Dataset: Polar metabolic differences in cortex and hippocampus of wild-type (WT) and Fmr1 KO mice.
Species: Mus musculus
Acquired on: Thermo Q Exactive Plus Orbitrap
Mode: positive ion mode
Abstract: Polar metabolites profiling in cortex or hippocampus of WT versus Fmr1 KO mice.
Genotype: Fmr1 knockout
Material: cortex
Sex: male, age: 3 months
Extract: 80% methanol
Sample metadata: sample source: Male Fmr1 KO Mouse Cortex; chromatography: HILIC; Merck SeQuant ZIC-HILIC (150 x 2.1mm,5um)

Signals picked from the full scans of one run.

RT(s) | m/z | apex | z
424 | 229.154 | 2.4e6 | -
424 | 123.044 | 2.1e6 | 1
424 | 119.049 | 1.4e6 | 1
424 | 91.055 | 1.2e6 | 1
424 | 147.044 | 1.1e6 | 1
426 | 165.054 | 4.0e6 | 1
426 | 143.081 | 1.6e6 | 1
426 | 190.144 | 9.7e5 | -
427 | 250.051 | 6.3e5 | -
428 | 161.137 | 3.5e6 | 1
428 | 146.081 | 3.0e6 | 1
428 | 161.092 | 8.8e5 | -
430 | 122.081 | 2.5e6 | 1
430 | 162.101 | 6.5e5 | -
431 | 162.105 | 2.8e6 | -
431 | 162.121 | 1.2e6 | -
433 | 162.118 | 3.2e6 | -
433 | 102.092 | 1.5e6 | -
436 | 162.112 | 4.4e8 | 1
437 | 160.133 | 5.0e7 | 1
437 | 146.118 | 3.8e7 | 1
437 | 147.121 | 2.8e6 | 1
437 | 385.128 | 2.0e6 | 1
437 | 163.109 | 1.6e6 | -
437 | 197.090 | 1.1e6 | 1
439 | 162.106 | 3.1e6 | -
439 | 162.107 | 3.0e6 | -
439 | 173.092 | 6.9e5 | -
439 | 103.039 | 6.4e5 | -
441 | 175.108 | 7.1e6 | 1
443 | 88.076 | 3.0e6 | -
443 | 100.112 | 6.3e5 | -
444 | 74.097 | 3.6e6 | -
444 | 166.053 | 8.0e5 | -
449 | 574.094 | 2.2e6 | 1
452 | 144.982 | 3.1e6 | -
452 | 157.080 | 2.1e6 | -
452 | 155.154 | 1.1e6 | -
452 | 215.154 | 8.2e5 | -
452 | 185.111 | 7.9e5 | -
453 | 247.058 | 1.3e6 | 1
454 | 168.077 | 1.0e6 | -
454 | 176.092 | 6.6e5 | -
457 | 241.129 | 2.3e6 | 1
457 | 98.985 | 1.7e6 | -
457 | 222.998 | 8.8e5 | -
459 | 201.016 | 2.2e6 | 1
459 | 277.089 | 7.3e5 | 1
462 | 215.154 | 6.0e5 | -
463 | 205.068 | 1.3e6 | 1
463 | 176.128 | 6.3e5 | -
466 | 219.097 | 9.4e5 | -
467 | 362.101 | 8.8e5 | 1
469 | 191.103 | 4.0e6 | 1
469 | 174.076 | 5.9e5 | -
470 | 666.131 | 5.1e6 | 1
470 | 336.087 | 2.0e6 | 1
470 | 174.087 | 1.5e6 | -
470 | 332.095 | 1.3e6 | -
470 | 280.092 | 1.1e6 | -
470 | 333.569 | 8.8e5 | 2
472 | 104.107 | 8.8e6 | 1
472 | 118.086 | 6.8e6 | -
472 | 274.092 | 4.2e6 | 1
472 | 768.122 | 7.9e5 | -
473 | 156.077 | 4.2e6 | -
473 | 310.113 | 3.8e6 | 1
473 | 292.102 | 2.5e6 | 1
473 | 362.083 | 1.7e6 | 1
475 | 258.110 | 2.9e8 | 1
475 | 104.107 | 8.4e6 | 1
475 | 259.107 | 9.5e5 | -
475 | 255.145 | 9.0e5 | -
475 | 125.000 | 6.7e5 | -
476 | 120.066 | 5.2e6 | 1
476 | 110.072 | 2.0e6 | -
476 | 184.073 | 1.7e6 | -
476 | 102.055 | 1.4e6 | -
476 | 74.061 | 1.3e6 | -
478 | 133.074 | 1.2e7 | -
478 | 118.086 | 6.3e6 | -
478 | 258.124 | 2.1e6 | -
478 | 258.092 | 8.5e5 | -
479 | 114.066 | 1.2e7 | -
479 | 515.212 | 1.1e6 | 1
479 | 343.164 | 1.0e6 | -
480 | 132.060 | 2.9e6 | -
482 | 132.071 | 1.1e7 | -
482 | 132.068 | 3.5e6 | -
482 | 132.066 | 2.4e6 | -
483 | 348.070 | 4.5e7 | 1
483 | 90.055 | 3.4e7 | -
483 | 389.179 | 5.1e6 | 1
483 | 695.131 | 6.9e5 | -
485 | 664.116 | 3.0e6 | 1
485 | 136.062 | 2.5e6 | -
485 | 132.098 | 8.9e5 | -
485 | 284.106 | 7.5e5 | -
486 | 133.080 | 8.1e7 | 1
486 | 479.139 | 2.6e6 | 1
486 | 132.088 | 2.0e6 | -
486 | 132.027 | 1.8e6 | -
486 | 332.562 | 1.2e6 | -
486 | 87.056 | 8.8e5 | -
487 | 133.074 | 2.0e7 | -
487 | 114.066 | 1.6e7 | -
489 | 132.094 | 2.7e6 | -
490 | 132.072 | 1.5e7 | -
492 | 90.055 | 4.1e7 | -
492 | 134.081 | 8.8e6 | -
492 | 115.050 | 1.1e6 | -
492 | 136.048 | 6.0e5 | -
493 | 263.146 | 2.9e7 | 1
493 | 114.066 | 1.8e7 | 1
493 | 132.082 | 1.3e7 | -
493 | 87.079 | 7.9e5 | -
493 | 264.143 | 6.0e5 | -
495 | 154.058 | 6.3e5 | -
496 | 132.077 | 1.9e9 | 1
496 | 133.080 | 8.5e7 | -
496 | 133.074 | 2.2e7 | 1
497 | 90.055 | 4.4e7 | 1
497 | 114.066 | 1.9e7 | 1
497 | 126.022 | 3.0e6 | -
499 | 133.080 | 8.0e7 | -
499 | 132.083 | 1.2e7 | -
499 | 132.089 | 1.8e6 | -
500 | 132.067 | 3.9e6 | -
500 | 132.085 | 3.7e6 | -
500 | 132.028 | 2.0e6 | -
502 | 217.129 | 1.3e6 | -
503 | 147.076 | 1.2e8 | -
504 | 128.018 | 3.4e6 | -
504 | 261.144 | 1.4e6 | -
506 | 84.045 | 3.7e7 | 1
506 | 129.066 | 6.8e6 | -
506 | 83.061 | 1.2e6 | -
507 | 130.055 | 1.3e6 | -
509 | 147.076 | 2.0e8 | 1
509 | 84.045 | 4.3e7 | 1
509 | 101.071 | 4.5e6 | 1
509 | 86.060 | 3.6e6 | -
510 | 130.050 | 1.8e8 | 1
510 | 146.092 | 7.4e6 | -
510 | 148.073 | 1.5e6 | -
510 | 126.017 | 1.0e6 | -
510 | 522.120 | 9.5e5 | -
510 | 110.027 | 8.7e5 | -
511 | 87.044 | 1.5e7 | -
511 | 148.080 | 1.1e7 | -
511 | 147.082 | 1.4e6 | -
511 | 147.081 | 1.2e6 | -
511 | 133.061 | 1.1e6 | -
511 | 131.047 | 7.8e5 | -
513 | 126.022 | 1.6e8 | 1
513 | 251.036 | 9.9e6 | 1
513 | 127.025 | 3.8e6 | -
513 | 108.012 | 3.6e6 | -
513 | 501.066 | 2.8e6 | 1
513 | 157.079 | 2.3e6 | -
513 | 626.080 | 1.4e6 | 1
513 | 376.051 | 1.4e6 | -
513 | 127.021 | 1.3e6 | -
513 | 751.094 | 7.2e5 | -
514 | 86.060 | 2.5e7 | -
514 | 190.071 | 1.2e6 | -
516 | 104.071 | 8.4e7 | -
516 | 87.044 | 3.5e7 | 1
516 | 134.045 | 2.7e6 | -
516 | 126.027 | 1.3e6 | -
516 | 202.071 | 7.2e5 | -
519 | 184.064 | 1.0e6 | -
520 | 74.097 | 2.5e6 | -
521 | 102.055 | 3.4e6 | -
523 | 227.114 | 4.1e6 | 1
523 | 384.114 | 8.5e5 | -
524 | 104.071 | 1.6e8 | 1
524 | 87.044 | 6.6e7 | 1
524 | 86.060 | 5.6e7 | -
524 | 308.091 | 5.2e7 | 1
524 | 179.048 | 1.6e6 | -
526 | 250.093 | 8.4e5 | -
527 | 399.144 | 8.7e6 | 1
528 | 88.048 | 2.8e6 | -
528 | 87.064 | 2.5e6 | 1
528 | 80.050 | 8.0e5 | -
528 | 105.068 | 6.7e5 | -
530 | 104.071 | 1.5e8 | 1
531 | 106.050 | 1.7e6 | -
533 | 125.000 | 1.6e6 | -
533 | 330.073 | 7.3e5 | -
534 | 184.073 | 3.1e8 | 1
534 | 367.139 | 4.9e6 | 1
534 | 216.063 | 3.7e6 | 1
534 | 185.071 | 1.2e6 | -
534 | 104.075 | 8.1e5 | -
534 | 198.053 | 6.9e5 | -
535 | 156.077 | 8.9e6 | -
535 | 206.055 | 7.3e5 | -
537 | 132.077 | 3.3e8 | 1
537 | 258.110 | 1.3e7 | -
537 | 90.055 | 6.7e6 | -
537 | 133.074 | 4.2e6 | -
537 | 110.071 | 3.5e6 | -
537 | 348.070 | 2.9e6 | -
537 | 184.066 | 2.5e6 | -
537 | 178.123 | 1.9e6 | 1
537 | 116.071 | 1.1e6 | -
537 | 129.066 | 9.6e5 | -
537 | 104.107 | 8.4e5 | -
538 | 125.000 | 1.7e6 | -
538 | 86.097 | 1.3e6 | -
540 | 148.060 | 1.5e8 | 1
540 | 134.045 | 3.5e7 | 1
540 | 176.055 | 3.4e7 | 1
540 | 84.045 | 3.4e7 | -
540 | 158.045 | 1.8e7 | 1
540 | 102.055 | 1.2e7 | 1
540 | 88.040 | 9.5e6 | 1
540 | 149.064 | 8.6e6 | 1
540 | 262.050 | 4.3e6 | -
540 | 116.034 | 4.0e6 | 1
540 | 106.050 | 2.2e6 | -
540 | 198.037 | 1.7e6 | -
540 | 74.024 | 1.6e6 | -
543 | 176.103 | 4.8e6 | 1
543 | 148.067 | 9.1e5 | -
544 | 156.077 | 1.8e7 | 1
544 | 241.129 | 8.0e6 | 1
544 | 118.061 | 6.1e6 | 1
544 | 110.072 | 5.6e6 | 1
544 | 159.076 | 5.4e6 | -
544 | 162.076 | 2.8e6 | 1
544 | 249.054 | 1.7e6 | -
544 | 223.119 | 1.3e6 | -
544 | 113.071 | 5.9e5 | -
545 | 144.066 | 1.4e6 | -
547 | 428.036 | 8.6e6 | 1
548 | 489.114 | 4.9e6 | 1
548 | 618.073 | 7.1e5 | -
552 | 212.043 | 2.4e6 | -
552 | 112.051 | 8.3e5 | -
552 | 617.948 | 8.1e5 | 2
552 | 138.055 | 6.8e5 | -
552 | 706.082 | 6.0e5 | -
554 | 276.119 | 4.0e7 | 1
554 | 608.088 | 7.5e5 | 1
554 | 618.199 | 6.6e5 | -
555 | 232.129 | 2.0e6 | 1
555 | 275.052 | 1.5e6 | 1
557 | 325.043 | 1.2e6 | 1
557 | 205.082 | 1.0e6 | -
557 | 204.087 | 9.2e5 | -
557 | 617.822 | 6.3e5 | -
560 | 126.103 | 3.5e6 | 1
560 | 98.985 | 2.4e6 | -
560 | 109.076 | 1.8e6 | 1
561 | 192.032 | 3.3e6 | 1
563 | 146.027 | 1.8e6 | 1
564 | 118.086 | 5.9e6 | -
567 | 277.139 | 1.8e6 | 1
567 | 231.097 | 9.5e5 | 1
570 | 490.073 | 6.8e5 | 1
573 | 137.046 | 3.1e6 | 1
573 | 349.054 | 2.6e6 | 1
573 | 235.092 | 1.1e6 | 1
574 | 283.045 | 2.4e6 | 1
574 | 213.098 | 8.5e5 | -
576 | 142.026 | 1.4e7 | 1
580 | 233.149 | 1.4e6 | 1
586 | 144.982 | 8.9e5 | -
587 | 176.961 | 6.2e5 | -
588 | 104.107 | 8.9e6 | -
588 | 324.059 | 1.4e6 | 1
588 | 621.444 | 8.7e5 | -
591 | 233.113 | 1.8e6 | 1
591 | 223.075 | 1.2e6 | -
591 | 112.051 | 7.4e5 | -
593 | 104.107 | 3.5e7 | -
594 | 709.791 | 8.9e5 | -
594 | 621.193 | 6.2e5 | -
596 | 437.133 | 2.2e6 | 1
597 | 710.221 | 1.1e6 | -
597 | 447.067 | 1.0e6 | -
597 | 260.197 | 1.0e6 | -
598 | 157.079 | 9.0e5 | -
600 | 508.003 | 1.5e6 | 1
603 | 212.095 | 1.1e7 | -
603 | 203.053 | 1.4e6 | -
603 | 205.155 | 1.2e6 | -
603 | 104.103 | 1.2e6 | -
604 | 359.085 | 8.5e5 | -
606 | 405.009 | 1.5e6 | 1
606 | 709.934 | 1.4e6 | -
606 | 104.104 | 1.2e6 | -
606 | 105.104 | 7.6e5 | -
606 | 484.116 | 6.0e5 | -
608 | 104.107 | 1.9e8 | 1
608 | 105.111 | 1.1e7 | 1
610 | 327.080 | 3.7e6 | 1
610 | 710.077 | 1.3e6 | -
610 | 291.130 | 8.0e5 | -
610 | 621.569 | 6.6e5 | -
610 | 710.364 | 6.4e5 | -
613 | 343.053 | 1.1e6 | 1
617 | 364.065 | 1.1e7 | 1
617 | 152.057 | 3.4e6 | 1
618 | 621.318 | 8.8e5 | -
621 | 305.098 | 2.0e7 | 1
621 | 148.060 | 1.3e7 | 1
621 | 350.155 | 7.0e6 | 1
621 | 157.079 | 1.4e6 | -
621 | 631.170 | 1.3e6 | 1
621 | 287.087 | 9.9e5 | 1
621 | 427.095 | 9.4e5 | 1
623 | 185.111 | 6.1e5 | -
623 | 215.154 | 6.1e5 | -
624 | 366.150 | 2.6e6 | 1
624 | 175.144 | 1.4e6 | 1
626 | 242.642 | 8.5e5 | 2
627 | 277.103 | 1.7e7 | 1
629 | 261.037 | 1.5e6 | 1
631 | 144.982 | 1.1e6 | -
636 | 203.150 | 1.5e6 | -
642 | 355.019 | 2.8e6 | 1
647 | 307.083 | 2.1e6 | 2
649 | 613.159 | 5.0e6 | 1
661 | 157.079 | 1.4e6 | -
665 | 444.031 | 2.2e6 | 1
672 | 884.788 | 8.3e5 | -
672 | 933.497 | 7.2e5 | -
674 | 933.664 | 1.8e6 | -
674 | 215.016 | 1.4e6 | 1
677 | 988.585 | 2.0e6 | -
677 | 988.702 | 1.9e6 | 1
677 | 933.720 | 1.9e6 | -
677 | 933.609 | 1.5e6 | 3
677 | 988.879 | 1.3e6 | -
677 | 884.577 | 8.2e5 | -
678 | 988.643 | 2.2e6 | 1
678 | 933.831 | 2.1e6 | -
678 | 988.525 | 1.8e6 | -
678 | 988.467 | 1.8e6 | -
678 | 988.820 | 1.6e6 | 1
678 | 988.408 | 1.2e6 | -
678 | 933.553 | 1.0e6 | 3
678 | 934.053 | 8.9e5 | 1
678 | 884.893 | 6.3e5 | -
678 | 884.471 | 6.0e5 | -
679 | 988.761 | 2.1e6 | 1
679 | 933.775 | 2.0e6 | -
679 | 933.998 | 9.5e5 | 1
679 | 884.683 | 8.8e5 | -
681 | 189.160 | 7.8e6 | 1
681 | 464.081 | 1.4e6 | 1
681 | 934.109 | 6.7e5 | -
682 | 988.938 | 8.4e5 | 1
682 | 988.349 | 6.4e5 | -
684 | 884.840 | 7.3e5 | 1
685 | 884.630 | 9.4e5 | -
685 | 884.735 | 8.7e5 | -
685 | 884.524 | 7.0e5 | -
690 | 104.107 | 1.7e6 | -
690 | 215.154 | 7.5e5 | -
691 | 739.798 | 6.8e5 | -
691 | 716.128 | 6.2e5 | -
691 | 739.933 | 6.0e5 | -
691 | 672.606 | 6.0e5 | -
693 | 765.239 | 9.0e5 | -
693 | 739.866 | 8.4e5 | -
693 | 672.697 | 6.1e5 | -
694 | 715.967 | 7.3e5 | -
694 | 715.999 | 6.3e5 | -
695 | 116.071 | 9.2e5 | -
695 | 693.593 | 7.7e5 | -
695 | 672.666 | 6.3e5 | -
695 | 716.096 | 6.1e5 | -
697 | 133.097 | 6.8e5 | -
703 | 341.003 | 2.5e6 | 1
707 | 161.128 | 3.8e6 | -
707 | 118.086 | 3.7e6 | -
713 | 144.102 | 2.0e6 | 1
714 | 161.128 | 5.3e6 | 1
729 | 157.079 | 2.5e6 | -
729 | 104.107 | 2.1e6 | -
729 | 185.111 | 9.6e5 | -
729 | 215.154 | 9.5e5 | -
739 | 118.086 | 4.4e6 | -
744 | 147.113 | 6.0e6 | -
744 | 933.830 | 6.6e5 | -
755 | 147.113 | 2.0e7 | 1
755 | 246.181 | 6.2e6 | 1
757 | 84.081 | 6.4e6 | 1
757 | 322.077 | 1.6e6 | 1
757 | 129.102 | 7.4e5 | -
757 | 191.103 | 6.5e5 | -
758 | 344.058 | 7.9e5 | 1
760 | 130.086 | 1.4e7 | 1
760 | 169.095 | 9.5e5 | -
764 | 118.086 | 5.4e6 | -
